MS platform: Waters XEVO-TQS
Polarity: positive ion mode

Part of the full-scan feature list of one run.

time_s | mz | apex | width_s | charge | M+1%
1407 | 185.243 | 3.8e6 | 28 | - | -
1407 | 136.983 | 3.7e6 | 47 | - | -
1407 | 314.917 | 3.5e6 | 54 | - | -
1410 | 165.913 | 4.1e6 | 76 | - | -
1410 | 280.610 | 4.1e6 | 44 | - | -
1410 | 280.098 | 3.8e6 | 22 | - | -
1410 | 349.544 | 3.8e6 | 28 | - | -
1410 | 165.017 | 3.7e6 | 51 | - | -
1414 | 264.801 | 5.1e6 | 60 | - | -
1414 | 314.085 | 4.8e6 | 63 | - | -
1414 | 166.105 | 4.7e6 | 152 | - | -
1414 | 223.902 | 4.0e6 | 22 | - | -
1414 | 164.953 | 3.9e6 | 25 | - | -
1414 | 227.038 | 3.7e6 | 25 | - | -
1414 | 348.008 | 3.6e6 | 35 | - | -
1417 | 346.984 | 5.1e6 | 76 | - | -
1417 | 190.811 | 4.8e6 | 35 | - | -
1417 | 138.903 | 4.7e6 | 22 | - | -
1417 | 315.045 | 4.6e6 | 44 | - | -
1417 | 402.028 | 4.5e6 | 114 | - | -
1417 | 157.593 | 4.0e6 | 95 | - | -
1417 | 119.894 | 3.9e6 | 73 | - | -
1420 | 313.765 | 4.1e6 | 38 | - | -
1420 | 368.041 | 4.0e6 | 25 | - | -
1420 | 178.906 | 3.8e6 | 38 | - | -
1420 | 347.880 | 3.8e6 | 32 | - | -
1423 | 309.797 | 5.7e6 | 28 | - | -
1423 | 199.196 | 5.0e6 | 73 | - | -
1423 | 279.650 | 4.5e6 | 57 | - | -
1423 | 294.692 | 4.5e6 | 22 | - | -
1423 | 374.890 | 4.3e6 | 51 | - | -
1423 | 171.290 | 3.9e6 | 16 | - | -
1423 | 260.833 | 3.8e6 | 28 | - | -
1423 | 354.024 | 3.4e6 | 35 | - | -
1426 | 303.012 | 4.2e6 | 41 | - | -
1426 | 336.551 | 3.9e6 | 25 | - | -
1426 | 313.317 | 3.6e6 | 54 | - | -
1429 | 164.825 | 3.9e6 | 44 | - | -
1429 | 179.162 | 3.7e6 | 28 | - | -
1429 | 216.989 | 3.5e6 | 44 | - | -
1429 | 166.233 | 3.5e6 | 41 | - | -
1433 | 280.674 | 4.9e6 | 41 | - | -
1433 | 402.092 | 4.9e6 | 47 | - | -
1433 | 227.102 | 4.0e6 | 19 | - | -
1433 | 314.725 | 4.0e6 | 35 | - | -
1433 | 385.707 | 3.9e6 | 51 | - | -
1433 | 125.846 | 3.9e6 | 22 | - | -
1433 | 198.812 | 3.8e6 | 104 | - | -
1433 | 302.948 | 3.8e6 | 28 | - | -
1433 | 224.030 | 3.7e6 | 38 | - | -
1433 | 165.849 | 3.5e6 | 73 | - | -
1436 | 294.756 | 5.8e6 | 66 | - | -
1436 | 358.889 | 4.4e6 | 57 | - | -
1436 | 279.714 | 4.3e6 | 73 | - | -
1436 | 312.549 | 4.2e6 | 25 | - | -
1436 | 358.761 | 4.1e6 | 22 | - | -
1436 | 136.407 | 3.9e6 | 32 | - | -
1436 | 264.993 | 3.7e6 | 13 | - | -
1436 | 309.925 | 3.6e6 | 19 | - | -
1436 | 139.159 | 3.6e6 | 32 | - | -
1436 | 228.894 | 3.6e6 | 38 | - | -
1439 | 117.653 | 4.6e6 | 66 | - | -
1442 | 295.268 | 4.3e6 | 60 | - | -
1442 | 280.802 | 4.0e6 | 38 | - | -
1445 | 140.311 | 4.3e6 | 32 | - | -
1445 | 242.591 | 4.1e6 | 32 | - | -
1445 | 287.011 | 4.0e6 | 54 | - | -
1445 | 315.045 | 3.4e6 | 19 | - | -
1445 | 179.034 | 3.4e6 | 13 | - | -
1448 | 138.967 | 4.7e6 | 76 | - | -
1448 | 310.053 | 3.2e6 | 25 | - | -
1451 | 347.176 | 4.3e6 | 19 | - | -
1451 | 165.657 | 4.2e6 | 35 | - | -
1451 | 315.109 | 4.0e6 | 82 | - | -
1451 | 144.536 | 4.0e6 | 25 | - | -
1451 | 138.071 | 3.9e6 | 22 | - | -
1451 | 178.842 | 3.8e6 | 32 | - | -
1455 | 289.827 | 5.0e6 | 22 | - | -
1455 | 288.931 | 4.4e6 | 25 | - | -
1455 | 125.910 | 4.0e6 | 32 | - | -
1455 | 314.981 | 3.9e6 | 70 | - | -
1458 | 223.902 | 5.1e6 | 57 | - | -
1458 | 385.003 | 3.8e6 | 63 | - | -
1458 | 351.912 | 3.8e6 | 19 | - | -
1458 | 98.004 | 3.7e6 | 16 | - | -
1458 | 374.762 | 3.6e6 | 54 | - | -
1461 | 126.102 | 4.3e6 | 25 | - | -
1461 | 280.738 | 4.3e6 | 35 | - | -
1461 | 345.448 | 4.2e6 | 44 | - | -
1461 | 264.737 | 3.5e6 | 35 | - | -
1461 | 119.894 | 3.3e6 | 25 | - | -
1464 | 328.998 | 4.0e6 | 25 | - | -
1464 | 265.121 | 3.8e6 | 16 | - | -
1467 | 264.929 | 4.4e6 | 22 | - | -
1467 | 260.961 | 3.9e6 | 19 | - | -
1467 | 364.265 | 3.8e6 | 41 | - | -
1467 | 165.721 | 3.7e6 | 35 | - | -
1467 | 164.953 | 3.6e6 | 28 | - | -
1470 | 157.657 | 5.1e6 | 183 | - | -
1470 | 158.233 | 4.2e6 | 51 | - | -
1470 | 139.159 | 4.0e6 | 22 | - | -
1474 | 154.648 | 5.0e6 | 85 | - | -
1474 | 289.635 | 3.8e6 | 19 | - | -
1477 | 130.198 | 4.7e6 | 16 | - | -
1477 | 137.879 | 4.4e6 | 22 | - | -
1477 | 165.081 | 4.4e6 | 47 | - | -
1477 | 136.791 | 4.3e6 | 19 | - | -
1477 | 228.062 | 3.8e6 | 60 | - | -
1480 | 315.173 | 3.6e6 | 22 | - | -
1480 | 280.610 | 3.5e6 | 25 | - | -
